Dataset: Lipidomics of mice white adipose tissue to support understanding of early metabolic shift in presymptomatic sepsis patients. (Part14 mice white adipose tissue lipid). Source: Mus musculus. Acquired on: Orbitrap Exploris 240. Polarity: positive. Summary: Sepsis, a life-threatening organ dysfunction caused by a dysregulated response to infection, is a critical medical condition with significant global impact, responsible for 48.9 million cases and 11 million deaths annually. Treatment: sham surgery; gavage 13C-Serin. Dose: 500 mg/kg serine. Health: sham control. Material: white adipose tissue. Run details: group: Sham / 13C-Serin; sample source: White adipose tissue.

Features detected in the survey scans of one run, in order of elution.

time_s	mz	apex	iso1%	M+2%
379	890.575	1.1e6	54	16
379	456.441	9.9e5	31	-
380	411.383	6.1e6	31	-
380	433.365	1.9e6	31	-
380	563.465	9.3e5	29	-
380	754.562	6.4e6	50	-
380	836.199	1.7e6	76	64
381	650.536	3.3e6	43	-
381	643.433	1.2e6	48	-
381	726.531	9.8e5	56	-
382	678.567	6.3e6	43	-
382	627.460	3.4e6	44	-
382	548.465	2.2e6	33	-
382	664.555	1.4e6	56	-
382	508.473	6.2e6	36	-
382	544.472	6.0e6	40	8
382	600.535	5.1e6	40	10
382	255.195	4.6e6	16	-
382	526.483	3.7e6	32	7
382	237.185	3.1e6	16	-
382	652.551	1.9e6	45	-
382	586.520	1.5e6	41	-
382	601.444	9.4e5	53	-
382	565.402	8.3e5	37	-
383	572.504	2.8e6	40	9
383	549.428	1.7e6	42	-
383	735.572	8.4e5	-	-
383	788.522	6.9e5	68	-
384	651.460	2.4e6	46	-
384	714.507	9.8e5	52	18
384	688.553	8.4e5	49	-
384	702.570	3.9e6	64	-
384	674.536	2.2e6	49	-
384	620.465	1.3e6	42	-
384	667.434	8.8e5	43	-
385	381.336	2.9e6	-	-
385	510.452	2.1e6	37	7
385	500.433	2.1e6	38	-
385	566.514	1.7e6	35	10
385	538.483	1.5e6	40	-
385	670.481	8.7e5	47	-
385	552.499	8.7e5	34	-
385	433.404	7.4e5	34	-
385	506.390	7.4e5	-	-
385	542.478	7.4e5	38	-
386	493.425	3.3e6	32	-
386	680.582	2.2e6	39	13
386	515.407	1.6e6	33	-
386	483.405	1.3e6	37	-
386	629.475	1.1e6	45	-
386	450.431	1.8e6	27	-
387	505.387	2.5e6	-	-
387	437.399	2.2e6	-	-
387	528.463	1.2e6	41	-
387	692.582	1.1e6	44	-
387	666.567	1.0e6	44	-
387	459.381	1.0e6	32	-
387	521.360	9.5e5	-	-
387	510.486	7.7e5	35	-
387	382.340	7.6e5	-	-
387	482.457	7.3e5	30	-
387	243.159	6.7e5	-	-
388	626.216	1.8e6	60	43
388	643.490	8.5e5	64	-
388	412.415	2.4e6	26	-
390	271.190	1.1e6	22	-
390	515.386	6.4e6	35	9
390	239.237	2.0e6	20	-
390	520.472	1.5e6	29	-
390	975.835	1.1e6	67	20
391	257.247	2.5e6	17	-
391	221.190	2.3e6	16	-
391	561.449	1.3e6	-	-
391	533.454	9.0e5	-	-
391	612.556	8.9e5	49	-
391	535.483	8.0e5	-	-
391	759.278	6.9e5	74	-
392	744.261	2.4e6	-	-
392	707.169	2.3e6	61	50
392	723.143	2.1e6	64	59
392	556.494	9.8e5	-	-
392	651.145	7.8e5	-	-
393	730.245	5.8e6	62	50
393	313.274	1.2e6	18	-
393	745.587	1.1e6	-	-
393	632.525	9.3e5	-	-
393	563.074	9.2e5	36	45
394	667.177	4.6e6	67	46
394	685.187	2.5e6	66	50
394	461.435	2.2e6	30	-
394	745.262	1.6e6	-	-
394	746.260	1.2e6	49	-
394	758.277	9.0e5	-	-
394	341.269	8.0e5	-	-
394	759.592	5.3e6	54	-
394	764.522	3.5e6	-	-
394	369.352	2.7e6	-	-
394	742.566	2.3e6	33	-
394	599.429	2.0e6	-	-
394	622.506	1.9e6	-	-
